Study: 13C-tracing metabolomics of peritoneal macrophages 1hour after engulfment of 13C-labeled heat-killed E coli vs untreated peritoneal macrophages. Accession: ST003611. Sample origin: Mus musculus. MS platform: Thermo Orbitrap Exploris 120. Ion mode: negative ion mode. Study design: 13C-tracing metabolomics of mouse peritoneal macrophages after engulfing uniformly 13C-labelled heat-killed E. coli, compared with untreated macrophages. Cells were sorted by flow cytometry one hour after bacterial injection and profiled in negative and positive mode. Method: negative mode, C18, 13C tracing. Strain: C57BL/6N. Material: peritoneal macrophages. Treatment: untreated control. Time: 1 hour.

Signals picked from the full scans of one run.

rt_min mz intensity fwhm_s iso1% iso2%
2.05 790.561 2.1e6 19 49 -
2.07 285.207 4.2e6 2 22 -
2.07 145.963 3.9e6 22 - -
2.08 243.197 5.7e6 2 17 -
2.08 239.129 3.0e6 2 14 -
2.08 341.233 1.3e6 2 19 -
2.09 157.123 4.4e6 1 - -
2.10 299.223 1.6e6 2 25 -
2.11 473.218 1.7e7 2 33 5
2.11 145.963 3.9e6 2 - -
2.11 459.203 1.9e6 2 34 -
2.11 465.306 1.2e6 2 31 -
2.11 241.181 1.5e6 5 - -
2.12 157.123 3.5e7 2 10 1
2.12 211.134 1.4e7 2 11 -
2.12 487.419 7.4e6 2 35 5
2.12 463.328 2.3e6 2 27 -
2.12 818.592 1.4e6 34 48 -
2.12 255.197 1.7e7 2 18 -
2.13 365.164 4.6e6 18 11 -
2.13 585.492 1.7e6 2 43 -
2.13 816.576 1.3e6 21 - -
2.13 446.171 1.2e6 20 - -
2.14 351.203 6.8e6 18 - -
2.15 145.963 3.9e6 4 - -
2.15 257.212 2.1e6 3 15 -
2.16 171.139 5.8e6 2 - -
2.16 428.874 3.2e6 1 11 88
2.16 426.877 1.7e6 1 - -
2.16 225.150 1.1e6 3 14 -
2.16 432.868 1.0e6 1 - -
2.17 269.212 3.4e6 2 17 -
2.17 488.895 1.3e6 2 - -
2.17 315.254 9.3e6 2 18 -
2.18 257.176 4.2e7 2 16 1
2.18 313.079 9.1e6 2 - -
2.18 587.471 6.1e6 2 38 7
2.18 563.381 2.1e6 2 31 -
2.18 314.078 1.6e6 2 9 -
2.18 91.022 1.6e6 1 - -
2.18 297.047 1.1e6 1 - -
2.19 134.895 4.2e6 7 - -
2.19 865.503 1.6e6 1 54 -
2.19 519.391 2.2e6 16 - -
2.19 325.239 1.3e6 2 23 -
2.19 405.304 1.1e6 15 23 -
2.20 171.139 3.2e7 1 10 1
2.20 134.895 3.1e6 1 - -
2.20 367.215 2.5e6 14 - -
2.20 411.170 1.0e6 16 20 -
2.20 841.503 1.2e6 1 64 -
2.21 305.197 2.6e7 15 12 -
2.21 501.435 1.0e7 2 33 4
2.21 477.344 2.6e6 2 32 -
2.21 283.264 2.0e6 65 24 -
2.21 389.322 1.3e6 6 - -
2.21 243.197 1.6e6 2 16 -
2.22 365.218 3.7e7 14 13 -
2.22 425.185 4.9e6 15 - -
2.22 403.289 2.7e6 17 - -
2.22 375.294 2.5e7 22 21 -
2.22 307.194 1.8e6 13 - -
2.22 473.385 1.7e6 17 32 -
2.23 271.228 9.6e6 2 18 -
2.23 327.254 8.5e6 2 24 2
2.23 817.503 2.3e6 1 51 -
2.24 867.518 1.4e6 1 55 -
2.24 116.929 2.1e7 2 - -
2.24 533.406 1.4e7 31 32 6
2.24 449.294 2.0e6 11 23 -
2.24 306.197 1.9e6 13 - -
2.25 389.309 2.4e8 35 24 3
2.25 313.239 1.1e6 3 - -
2.25 269.212 4.7e6 2 16 -
2.25 361.278 2.9e6 26 21 -
2.25 136.892 1.6e6 9 - -
2.26 134.895 5.2e6 1 - -
2.26 392.309 1.8e6 32 - -
2.26 453.271 1.2e6 30 - -
2.26 112.986 2.7e6 6 - -
2.26 793.503 1.8e6 2 61 -
2.26 141.017 1.6e6 8 - -
2.26 593.373 1.1e6 31 - -
2.27 843.518 1.4e6 2 49 18
2.27 185.155 4.0e6 5 - -
2.28 145.963 3.4e6 2 - -
2.28 341.270 2.2e6 2 25 -
2.28 134.895 4.4e6 3 - -
2.28 869.534 2.7e6 1 45 -
2.28 836.545 1.1e6 13 - -
2.29 112.986 2.7e6 2 - -
2.29 786.529 2.5e6 15 49 -
2.29 467.287 8.6e6 33 - -
2.29 470.261 5.2e6 9 18 3
2.29 834.529 1.3e6 17 - -
2.30 297.244 8.7e6 2 21 -
2.30 515.450 1.9e6 2 32 -
2.30 614.358 1.1e6 11 54 -
2.30 769.502 1.7e6 1 55 12
2.31 443.242 3.7e6 15 - -
2.31 199.170 3.1e6 1 - -
2.31 468.290 2.0e6 29 15 -
2.32 199.170 7.4e6 1 15 -
2.32 529.466 2.1e6 1 31 -
2.32 165.041 6.8e6 2 5 7
2.32 112.986 3.2e6 4 - -
2.32 845.534 1.2e6 3 58 -
2.32 819.518 1.3e7 2 49 15
2.36 788.545 4.2e6 37 47 -
2.36 407.266 1.8e6 27 - -
2.36 445.239 1.4e6 11 26 -
2.36 311.259 1.3e6 2 20 -
2.36 114.934 1.8e6 8 - -
2.37 205.160 3.0e6 1 14 -
2.37 795.518 6.3e6 2 54 17
2.37 112.986 3.1e6 2 - -
2.38 857.519 7.1e6 2 49 14
2.38 116.929 3.8e7 4 - -
2.38 883.534 7.3e6 2 52 15
2.39 213.186 5.1e6 2 15 -
2.39 341.174 3.4e6 16 - -
2.39 114.934 2.1e6 2 - -
2.39 543.482 1.6e6 2 29 -
2.39 343.171 1.4e6 16 - -
2.40 821.534 2.6e6 2 46 17
2.40 199.170 2.0e7 1 12 -
2.40 529.466 7.6e6 2 35 5
2.40 505.375 1.6e6 2 33 -
2.41 299.259 3.3e6 2 20 -
2.41 714.508 1.2e6 24 - -
2.41 145.963 3.8e6 2 - -
2.41 112.986 3.2e6 3 - -
2.42 297.244 2.9e6 2 17 -
2.44 112.986 3.1e6 1 - -
2.44 821.534 2.9e6 2 46 12
2.45 771.518 7.3e6 2 42 13
2.45 369.301 3.2e6 2 26 -
2.45 271.228 2.9e6 2 19 -
2.45 269.212 1.4e6 2 15 -
2.46 116.929 3.8e7 8 - -
2.46 248.080 1.4e6 78 - -
2.46 225.186 1.2e6 2 15 -
2.46 833.519 1.5e6 2 - -
2.46 126.965 1.2e6 56 - -
2.47 114.934 2.0e6 2 - -
2.47 159.066 1.3e6 28 - -
2.47 329.288 1.2e6 41 - -
2.47 117.929 4.5e6 19 - -
2.47 859.534 3.0e6 2 54 16
2.47 118.927 1.2e6 23 - -
2.48 340.203 1.7e6 74 - -
2.48 173.046 1.4e6 22 - -
2.48 116.929 3.3e7 1 - -
2.48 158.939 1.8e6 13 - -
2.49 112.986 3.6e6 5 - -
2.49 114.934 2.0e6 2 - -
2.50 797.534 1.3e6 2 56 -
2.50 145.963 4.2e6 2 - -
2.51 158.939 1.8e6 5 - -
2.51 239.060 1.2e6 1 - -
2.53 213.186 4.0e6 2 17 -
2.53 543.482 1.8e6 2 34 10
2.54 339.290 3.3e6 2 27 -
2.55 116.929 3.8e7 2 - -
2.55 823.550 2.5e6 2 45 17
2.55 141.017 1.2e6 33 - -
2.55 145.963 4.3e6 2 - -
2.56 869.555 2.8e6 2 48 15
2.58 134.895 2.2e6 8 - -
2.58 112.986 3.6e6 5 - -
2.58 118.918 1.3e6 18 - -
2.59 327.233 4.5e6 2 22 -
2.59 171.103 1.2e6 3 9 -
2.59 158.939 1.6e6 2 - -
2.60 112.986 3.6e6 3 - -
2.60 129.056 1.1e6 28 - -
2.60 746.513 2.0e6 21 - -
2.62 241.217 3.9e6 2 16 -
2.62 748.529 1.7e6 42 - -
2.62 571.513 1.2e6 2 44 -
2.62 145.963 3.4e6 2 - -
2.62 126.965 1.1e6 2 - -
2.64 145.963 4.0e6 2 - -
2.66 265.148 3.6e6 77 - -
2.66 747.517 1.9e6 4 - -
2.66 325.184 1.3e7 75 - -
2.66 227.201 5.8e6 1 - -
2.67 885.549 5.3e7 2 51 15
2.67 311.169 1.6e7 75 18 5
2.67 773.534 1.4e7 2 49 11
2.67 297.153 5.4e6 74 - -
2.67 98.395 2.6e6 2 - -
2.67 228.205 2.2e6 1 18 -
2.67 126.965 1.2e6 4 - -
2.67 98.507 1.1e6 2 - -
2.67 116.929 4.2e7 9 - -
2.67 117.929 4.7e6 24 - -
2.67 114.934 2.1e6 18 - -
2.67 158.939 1.7e6 5 - -
2.67 134.895 1.6e6 1 - -
